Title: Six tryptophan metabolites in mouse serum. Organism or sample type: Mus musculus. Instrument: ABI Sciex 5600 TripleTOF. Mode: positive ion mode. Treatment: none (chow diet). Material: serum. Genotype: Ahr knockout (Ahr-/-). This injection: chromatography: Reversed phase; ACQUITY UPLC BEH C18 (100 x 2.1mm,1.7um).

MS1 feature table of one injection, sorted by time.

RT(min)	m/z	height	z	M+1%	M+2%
17.83	800.532	5.8e2	-	-	-
17.83	435.772	4.9e2	2	53	-
17.83	829.570	3.4e2	-	-	-
17.83	583.322	3.2e2	-	-	-
17.83	872.943	3.1e2	-	-	-
17.83	522.352	3.1e2	-	-	-
17.83	432.235	2.5e2	-	-	-
17.87	434.772	9.3e2	2	48	-
17.87	478.329	6.6e2	1	43	-
17.87	394.338	4.3e2	-	-	-
17.87	730.466	4.0e2	-	-	-
17.87	847.549	2.9e2	-	-	-
17.87	936.598	2.5e2	-	-	-
17.92	365.299	2.1e2	-	-	-
17.96	824.642	3.7e2	-	-	-
18.00	682.362	1.3e3	-	-	-
18.00	661.303	6.1e2	-	-	-
18.00	429.320	5.8e2	-	-	-
18.00	848.571	5.0e2	-	-	-
18.00	691.536	2.3e2	-	-	-
18.04	266.173	3.0e2	-	-	-
18.04	799.602	2.8e2	-	-	-
18.04	361.273	2.7e2	-	-	-
18.04	428.299	2.7e2	-	-	-
18.09	773.631	1.2e3	-	-	-
18.09	818.600	1.2e3	1	58	-
18.09	800.519	8.0e2	1	65	-
18.09	761.588	7.1e2	-	-	-
18.09	325.211	7.0e2	-	-	-
18.09	335.165	6.4e2	-	-	-
18.09	820.883	6.4e2	-	-	-
18.09	862.628	6.2e2	-	-	-
18.09	796.760	6.2e2	1	72	-
18.09	804.617	5.5e2	-	-	-
18.09	211.169	5.4e2	-	-	-
18.09	911.526	5.0e2	-	-	-
18.09	821.897	4.9e2	-	-	-
18.09	828.574	4.9e2	2	110	-
18.09	878.581	4.5e2	-	-	-
18.09	197.154	4.1e2	-	-	-
18.09	715.917	4.0e2	-	-	-
18.09	816.571	3.9e2	-	-	-
18.09	509.277	3.8e2	-	-	-
18.09	795.613	3.7e2	-	-	-
18.09	861.613	3.7e2	-	-	-
18.09	833.578	3.4e2	-	-	-
18.09	746.569	3.2e2	-	-	-
18.09	865.648	3.2e2	-	-	-
18.09	879.574	3.1e2	-	-	-
18.09	650.433	2.9e2	-	-	-
18.09	872.559	2.8e2	-	-	-
18.13	685.434	8.1e2	-	-	-
18.13	387.182	7.1e2	-	-	-
18.13	901.707	7.0e2	1	71	-
18.13	628.430	6.2e2	-	-	-
18.13	352.170	6.1e2	-	-	-
18.13	808.579	5.2e2	1	75	-
18.13	830.566	4.4e2	-	-	-
18.13	832.575	3.7e2	-	-	-
18.13	297.278	2.9e2	-	-	-
18.13	465.356	2.5e2	-	-	-
18.17	705.552	9.8e2	1	53	-
18.17	816.691	9.6e2	-	-	-
18.17	445.367	8.9e2	1	31	-
18.17	820.609	7.5e2	-	-	-
18.17	781.591	6.2e2	-	-	-
18.17	858.593	6.1e2	-	-	-
18.17	770.567	5.1e2	-	-	-
18.17	613.609	3.7e2	-	-	-
18.17	791.560	3.6e2	-	-	-
18.17	369.350	3.4e2	-	-	-
18.17	823.097	3.1e2	-	-	-
18.17	400.840	2.8e2	-	-	-
18.17	589.433	2.6e2	-	-	-
18.17	85.940	2.3e2	-	-	-
18.22	743.584	5.5e2	-	-	-
18.22	926.707	4.4e2	-	-	-
18.22	747.570	4.2e2	-	-	-
18.22	467.372	4.0e2	-	-	-
18.22	826.575	3.9e2	-	-	-
18.22	344.274	2.9e2	-	-	-
18.22	897.672	2.5e2	-	-	-
18.26	383.331	7.3e2	-	-	-
18.26	545.401	6.2e2	-	-	-
18.26	687.494	5.0e2	-	-	-
18.26	812.094	3.9e2	-	-	-
18.26	776.562	2.6e2	-	-	-
18.30	501.375	1.2e3	1	34	-
18.30	496.420	7.3e2	-	-	-
18.30	408.350	7.0e2	-	-	-
18.30	369.298	5.9e2	-	-	-
18.30	840.568	5.0e2	1	66	-
18.30	686.442	4.6e2	-	-	-
18.30	429.320	4.6e2	-	-	-
18.30	792.628	4.1e2	-	-	-
18.30	847.550	3.5e2	-	-	-
18.30	384.336	3.5e2	-	-	-
18.30	823.637	3.4e2	-	-	-
18.30	795.683	3.2e2	-	-	-
18.30	665.505	3.1e2	-	-	-
18.30	623.308	2.7e2	-	-	-
18.30	786.100	2.7e2	-	-	-
18.30	401.342	2.5e2	-	-	-
18.30	370.308	2.3e2	-	-	-
18.35	413.323	9.4e2	-	-	-
18.35	941.703	7.8e2	-	-	-
18.35	452.393	5.7e2	-	-	-
18.35	399.767	5.5e2	-	-	-
18.35	745.595	4.2e2	-	-	-
18.35	687.402	4.1e2	-	-	-
18.35	820.546	3.7e2	-	-	-
18.35	841.639	3.6e2	-	-	-
18.35	379.315	3.5e2	-	-	-
18.35	378.324	3.2e2	-	-	-
18.35	831.558	2.6e2	-	-	-
18.35	436.397	2.5e2	-	-	-
18.35	905.581	2.4e2	-	-	-
18.35	846.596	2.1e2	-	-	-
18.39	434.772	9.5e2	-	-	-
18.39	700.452	7.8e2	1	46	-
18.39	841.611	5.9e2	-	-	-
18.39	729.556	4.5e2	-	-	-
18.39	718.566	3.9e2	-	-	-
18.39	504.342	3.5e2	-	-	-
18.39	480.426	3.0e2	-	-	-
18.39	266.173	1.9e2	-	-	-
18.43	774.494	5.7e2	-	-	-
18.43	435.772	5.4e2	2	56	-
18.43	437.305	4.0e2	-	-	-
18.43	478.330	3.3e2	-	-	-
18.43	827.575	3.1e2	-	-	-
18.43	195.101	2.9e2	-	-	-
18.43	399.252	2.3e2	-	-	-
18.43	90.507	2.0e2	-	-	-
18.48	339.182	6.0e2	-	-	-
18.48	822.644	5.4e2	-	-	-
18.48	864.644	5.1e2	-	-	-
18.48	661.309	4.6e2	-	-	-
18.48	848.562	4.1e2	-	-	-
18.48	892.547	3.8e2	-	-	-
18.52	828.553	8.3e2	1	38	47
18.52	899.690	4.7e2	-	-	-
18.52	849.570	4.3e2	-	-	-
18.52	811.668	3.2e2	-	-	-
18.52	341.178	3.1e2	-	-	-
18.52	428.295	3.0e2	-	-	-
18.52	524.452	2.2e2	-	-	-
18.52	100.956	2.0e2	-	-	-
18.56	363.183	5.1e2	-	-	-
18.56	758.573	4.6e2	-	-	-
18.56	243.884	3.7e2	-	-	-
18.56	283.263	3.5e2	-	-	-
18.56	796.543	2.5e2	-	-	-
18.56	469.185	2.2e2	-	-	-
18.56	78.999	2.0e2	-	-	-
18.56	138.978	1.9e2	-	-	-
18.61	435.274	8.6e2	-	-	-
18.61	935.526	5.3e2	-	-	-
18.61	436.805	4.2e2	-	-	-
18.61	661.537	3.3e2	-	-	-
18.61	637.477	2.2e2	-	-	-
18.65	386.334	6.0e2	-	-	-
18.65	794.685	5.8e2	-	-	-
18.65	719.570	5.3e2	-	-	-
18.65	863.632	4.2e2	-	-	-
18.65	709.516	3.6e2	-	-	-
18.65	820.626	3.6e2	-	-	-
18.65	799.567	3.6e2	-	-	-
18.65	688.550	3.5e2	-	-	-
18.65	372.308	3.2e2	-	-	-
18.65	898.165	2.8e2	-	-	-
18.65	521.345	2.5e2	-	-	-
18.65	664.496	2.2e2	-	-	-
18.65	393.301	2.1e2	-	-	-
18.65	444.337	2.0e2	-	-	-
18.69	435.807	8.9e2	-	-	-
18.69	783.571	5.5e2	-	-	-
18.69	936.589	3.9e2	-	-	-
18.69	421.281	3.7e2	-	-	-
18.69	430.268	2.5e2	-	-	-
18.69	423.771	2.0e2	-	-	-
18.74	664.457	8.7e2	-	-	-
18.74	826.608	7.1e2	-	-	-
18.74	756.583	5.7e2	-	-	-
18.74	402.306	4.5e2	-	-	-
18.74	729.565	4.0e2	-	-	-
18.74	865.649	3.4e2	-	-	-
18.74	643.524	3.0e2	-	-	-
18.74	841.107	2.8e2	-	-	-
18.74	686.432	2.8e2	-	-	-
18.74	365.179	2.7e2	-	-	-
18.74	740.636	2.5e2	-	-	-
18.78	785.614	9.8e2	-	-	-
18.78	766.653	5.3e2	-	-	-
18.78	774.550	2.6e2	-	-	-
18.82	782.561	9.1e2	-	-	-
18.82	265.252	8.8e2	-	-	-
18.82	794.599	4.6e2	-	-	-
18.82	848.607	4.3e2	-	-	-
18.82	817.578	4.0e2	-	-	-
18.82	823.643	3.8e2	-	-	-
18.82	838.563	3.7e2	-	-	-
18.82	812.116	3.6e2	-	-	-
18.82	928.726	3.4e2	-	-	-
18.82	765.610	3.4e2	-	-	-
18.82	941.700	3.3e2	1	88	-
18.82	832.581	3.0e2	-	-	-
18.82	337.272	2.2e2	-	-	-
18.82	363.301	1.7e2	-	-	-
18.86	773.623	1.0e3	-	-	-
18.86	820.606	5.5e2	-	-	-
18.86	809.592	4.4e2	-	-	-
18.86	422.283	4.0e2	-	-	-
18.86	393.297	3.8e2	-	-	-
18.86	797.587	3.7e2	-	-	-
18.86	339.116	3.0e2	-	-	-
18.86	810.023	2.9e2	-	-	-
18.86	605.548	2.9e2	-	-	-
18.86	786.100	2.7e2	-	-	-
18.86	678.470	2.6e2	-	-	-
18.86	851.653	2.6e2	-	-	-
18.86	99.968	1.6e2	-	-	-
18.91	399.344	1.3e3	-	-	-
18.91	425.785	1.3e3	2	49	-
18.91	803.606	1.1e3	1	68	32
18.91	770.594	7.6e2	-	-	-
18.91	935.587	6.3e2	-	-	-
18.91	600.401	6.2e2	-	-	-
18.91	726.469	6.0e2	-	-	-
18.91	366.139	5.3e2	-	-	-
18.91	401.341	5.3e2	-	-	-
18.91	900.692	5.2e2	-	-	-
18.91	819.606	5.1e2	-	-	-
18.91	673.525	5.0e2	-	-	-
18.91	627.533	4.9e2	-	-	-
18.91	434.305	4.0e2	-	-	-
18.91	184.073	4.0e2	-	-	-
18.91	745.584	3.9e2	-	-	-
18.91	402.807	3.7e2	-	-	-
18.91	399.847	2.5e2	-	-	-
18.91	797.770	2.3e2	-	-	-
18.91	409.757	2.2e2	-	-	-
18.91	613.551	2.2e2	-	-	-
18.91	835.099	2.2e2	-	-	-
18.95	802.535	1.2e3	1	42	-
18.95	825.608	8.1e2	-	-	-
18.95	798.567	5.4e2	-	-	-
18.95	743.585	4.2e2	-	-	-
18.95	758.564	4.1e2	-	-	-
18.95	823.095	3.1e2	-	-	-
18.95	417.796	2.8e2	-	-	-
18.95	792.631	2.8e2	-	-	-
18.95	821.548	2.5e2	-	-	-
18.95	613.478	2.3e2	-	-	-
18.99	413.785	1.2e3	2	47	-
18.99	778.578	6.2e2	-	-	-
18.99	878.577	5.2e2	1	53	-
18.99	776.600	5.1e2	-	-	-
18.99	943.716	4.4e2	-	-	-
18.99	413.319	4.3e2	-	-	-
18.99	825.583	4.2e2	-	-	-
18.99	665.509	3.5e2	-	-	-
18.99	909.552	3.5e2	-	-	-
18.99	893.554	2.8e2	-	-	-
18.99	774.652	2.6e2	-	-	-
18.99	400.777	2.4e2	-	-	-
18.99	419.784	2.2e2	-	-	-
18.99	429.318	2.1e2	-	-	-
19.04	755.576	8.8e2	-	-	-
19.04	703.572	7.1e2	1	54	-
19.04	828.634	6.3e2	-	-	-
19.04	830.646	4.6e2	-	-	-
19.04	612.605	4.5e2	-	-	-
19.04	894.598	4.1e2	-	-	-
19.04	386.338	3.9e2	-	-	-
19.04	718.460	2.7e2	-	-	-
19.04	522.354	2.6e2	-	-	-
19.04	405.796	1.9e2	-	-	-
19.08	426.319	8.8e2	2	58	-
19.08	878.563	4.6e2	-	-	-
19.08	686.900	3.6e2	-	-	-
19.08	343.285	3.5e2	-	-	-
19.08	623.316	3.3e2	-	-	-
19.08	663.488	2.8e2	-	-	-
19.08	773.578	2.5e2	-	-	-
19.08	487.298	2.1e2	-	-	-
19.12	643.284	1.2e3	1	52	-
19.12	487.361	3.0e2	-	-	-
19.12	790.551	2.8e2	-	-	-
19.12	330.127	2.5e2	-	-	-
19.12	414.791	2.5e2	-	-	-
19.12	432.236	1.9e2	-	-	-
19.17	331.263	1.3e3	1	24	-
19.17	307.264	1.1e3	-	-	-
19.17	621.303	8.7e2	1	47	-
19.17	361.274	3.2e2	-	-	-
19.17	433.801	3.0e2	-	-	-
19.17	125.964	1.5e2	-	-	-
19.25	138.978	1.6e2	-	-	-
19.25	336.127	1.5e2	-	-	-
19.25	171.098	8.6e1	-	-	-
19.25	393.210	8.2e1	-	-	-
19.25	301.140	7.7e1	-	-	-
19.30	103.955	1.7e2	-	-	-
19.30	144.981	1.5e2	-	-	-
19.30	90.506	1.3e2	-	-	-
19.30	158.003	1.2e2	-	-	-
19.30	105.954	1.0e2	-	-	-
19.30	70.991	6.3e1	-	-	-
19.34	116.975	8.0e1	-	-	-
19.34	215.089	7.8e1	-	-	-
19.34	502.732	6.9e1	-	-	-
19.34	371.318	6.1e1	-	-	-
19.43	61.039	2.1e2	-	-	-
19.43	240.888	7.9e1	-	-	-
19.43	102.013	5.8e1	-	-	-
19.47	312.807	2.0e2	-	-	-
19.47	245.881	1.2e2	-	-	-
19.47	215.889	1.1e2	-	-	-
19.51	212.881	5.0e2	-	-	-
19.51	253.908	3.8e2	-	-	-
19.51	331.886	3.4e2	-	-	-
19.51	353.834	2.4e2	1	32	-
19.51	425.762	2.3e2	-	-	-
19.51	290.859	2.3e2	-	-	-
19.51	429.734	1.9e2	-	-	-
19.51	196.886	1.3e2	-	-	-
19.51	313.813	1.3e2	-	-	-
19.51	214.890	1.3e2	-	-	-
19.51	286.883	1.3e2	-	-	-
19.51	189.864	1.2e2	-	-	-
19.51	119.087	1.1e2	-	-	-
19.51	137.964	1.0e2	-	-	-
19.51	68.495	5.3e1	-	-	-
19.56	370.834	5.8e2	-	-	-
19.56	242.884	3.1e2	-	-	-
19.56	329.808	2.0e2	-	-	-
19.56	239.088	1.4e2	-	-	-
19.56	397.760	1.0e2	-	-	-
19.56	134.081	7.0e1	-	-	-
19.60	360.810	1.6e2	-	-	-
19.60	260.887	1.1e2	-	-	-
19.60	248.857	1.0e2	-	-	-
19.60	145.954	6.7e1	-	-	-
19.64	479.710	1.8e2	-	-	-
19.64	402.808	1.3e2	-	-	-
19.64	116.070	9.5e1	-	-	-
19.64	245.077	8.6e1	-	-	-
19.68	295.852	4.0e2	-	-	-
19.68	357.283	1.4e2	-	-	-
19.68	371.834	1.3e2	-	-	-
19.68	270.887	1.1e2	-	-	-
19.68	219.895	6.6e1	-	-	-
19.73	253.835	2.4e2	-	-	-
19.73	208.419	1.3e2	-	-	-
19.73	118.938	1.1e2	-	-	-
19.73	498.688	9.1e1	-	-	-
19.73	416.373	8.3e1	-	-	-
19.77	276.893	3.3e2	-	-	-
19.81	392.818	2.1e2	-	-	-
